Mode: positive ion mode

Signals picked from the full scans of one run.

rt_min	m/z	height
10.98	171.996	1.2e1
10.98	561.175	8.1e0
10.98	102.128	5.1e0
10.98	294.863	3.0e0
10.98	241.220	2.0e0
10.98	522.764	2.0e0
10.98	399.836	2.0e0
10.99	243.890	1.9e1
10.99	469.240	1.1e1
11.00	112.967	1.1e1
11.00	101.967	4.1e0
11.01	114.973	8.9e0
11.01	577.283	6.1e0
11.01	165.055	2.0e0
11.02	284.905	1.1e1
11.02	140.961	1.0e1
11.02	213.899	7.1e0
11.02	146.978	7.1e0
11.04	101.511	7.1e0
11.04	102.009	5.1e0
11.04	100.013	1.1e1
11.05	143.963	3.2e1
11.05	126.963	8.2e0
11.05	337.274	7.1e0
11.05	306.912	3.0e0
11.05	256.883	3.0e0
11.05	267.911	2.0e0
11.06	313.905	8.7e0
11.07	140.998	2.2e1
11.07	561.253	1.3e1
11.07	127.967	4.1e0
11.08	185.985	1.1e1
11.08	163.990	9.1e0
11.09	479.301	3.3e1
11.09	223.988	1.7e1
11.09	243.886	1.7e1
11.09	184.984	3.7e1
11.09	144.984	1.0e1
11.09	199.987	8.1e0
11.09	108.966	3.0e0
11.10	633.205	1.6e1
11.11	111.521	3.6e1
11.11	288.636	1.3e1
11.11	287.635	9.1e0
11.12	579.288	3.7e1
11.12	130.005	9.1e0
11.12	183.983	7.1e0
11.13	303.893	1.5e1
11.13	112.957	1.3e1
11.13	337.269	9.1e0
11.13	129.951	5.1e0
11.14	145.960	2.0e1
11.14	253.913	7.1e0
11.15	633.219	1.9e1
11.15	213.883	5.1e0
11.15	113.016	2.6e1
11.15	117.960	1.3e1
11.15	619.273	1.2e1
11.15	114.014	6.3e0
11.16	522.340	3.3e1
11.17	115.964	2.7e1
11.17	117.966	1.0e1
11.18	112.519	2.0e1
11.18	158.006	1.2e1
11.18	140.951	1.0e1
11.18	494.341	5.1e0
11.19	334.250	1.3e1
11.19	412.211	1.1e1
11.20	141.002	2.3e1
11.20	101.072	8.1e0
11.21	241.890	3.7e1
11.22	353.277	3.4e1
11.22	169.979	1.9e1
11.22	114.020	5.1e0
11.23	165.984	1.4e1
11.23	201.004	9.1e0
11.23	109.524	5.0e0
11.25	147.971	8.1e0
11.26	633.196	1.4e1
11.26	580.274	8.1e0
11.26	124.955	6.1e0
11.29	112.517	1.7e1
11.29	558.166	1.6e1
11.30	256.912	9.6e0
11.31	505.267	2.3e1
11.31	100.012	1.9e1
11.31	142.955	6.1e0
11.32	101.068	7.1e0
11.33	110.520	1.1e1
11.34	337.287	1.5e1
11.34	158.004	1.3e1
11.34	159.968	1.2e1
11.34	185.991	5.1e0
11.35	109.020	5.1e0
11.36	154.991	3.7e1
11.37	633.212	2.1e1
11.37	140.998	2.1e1
11.37	137.968	1.1e1
11.37	114.017	8.1e0
11.37	144.980	1.1e1
11.38	452.241	2.5e1
11.38	111.983	1.5e1
11.38	112.961	1.3e1
11.38	114.973	1.1e1
11.38	142.996	1.0e1
11.38	126.974	1.0e1
11.39	110.516	7.9e0
11.40	287.637	2.1e1
11.40	412.213	1.3e1
11.41	165.990	2.0e1
11.42	156.987	1.3e1
11.42	497.317	8.9e0
11.42	240.092	8.8e0
11.42	637.216	7.1e0
11.42	213.903	6.1e0
11.43	243.894	1.7e1
11.43	282.913	1.6e1
11.44	633.214	2.0e1
11.44	469.243	2.0e1
11.44	102.511	5.1e0
11.45	185.993	6.1e0
11.46	140.956	1.1e1
11.46	101.509	9.1e0
11.47	114.969	1.1e1
11.47	278.628	5.1e0
11.48	354.273	1.8e1
11.48	471.170	8.1e0
11.48	337.275	2.5e1
11.49	112.516	1.8e1
11.49	507.282	1.2e1
11.49	195.998	9.7e0
11.49	142.961	9.3e0
11.50	115.967	2.7e1
11.53	112.522	1.8e1
11.53	153.985	1.2e1
11.53	130.971	3.3e1
11.53	337.282	2.8e1
11.54	469.233	1.8e1
11.54	158.009	1.1e1
11.54	166.991	8.9e0
11.55	245.883	8.1e0
11.57	111.979	2.3e1
11.57	140.995	2.1e1
11.58	569.256	1.0e1
11.58	112.095	3.6e0
11.59	128.954	3.6e1
11.59	487.253	3.4e1
11.59	130.967	3.1e1
11.59	109.520	5.1e0
11.60	223.991	1.7e1
11.60	125.972	1.1e1
11.60	163.995	1.0e1
11.60	102.504	5.1e0
11.61	469.243	2.2e1
11.61	505.250	8.0e0
11.62	479.310	3.6e1
11.62	115.968	3.2e1
11.62	101.013	1.2e1
11.63	100.012	1.6e1
11.63	101.074	1.0e1
11.63	178.991	1.0e1
11.63	101.507	9.5e0
11.64	112.962	1.3e1
11.64	580.312	5.1e0
11.64	258.901	1.6e1
11.64	166.977	6.1e0
11.65	112.521	2.1e1
11.66	158.001	1.2e1
11.67	201.011	1.2e1
11.68	523.276	1.3e1
11.69	128.952	3.4e1
11.69	108.964	7.1e0
11.69	282.919	1.4e1
11.69	110.520	6.4e0
11.70	169.988	1.4e1
11.71	245.875	1.3e1
11.71	452.234	1.0e1
11.71	157.999	7.1e0
11.72	143.959	3.0e1
11.72	256.919	9.1e0
11.73	142.996	7.0e0
11.74	159.969	1.4e1
11.75	282.908	1.4e1
11.75	497.336	1.3e1
11.75	176.965	5.1e0
11.75	151.986	6.1e0
11.76	109.020	3.0e0
11.76	102.009	3.0e0
11.77	102.091	7.1e0
11.78	117.958	1.1e1
11.78	146.976	4.1e0
11.78	110.948	4.1e0
11.78	341.819	3.0e0
11.78	108.021	3.0e0
11.79	165.988	2.7e1
11.79	243.211	6.1e0
11.79	109.521	5.1e0
11.80	113.018	2.3e1
11.80	295.931	3.0e0
11.80	130.973	2.9e1
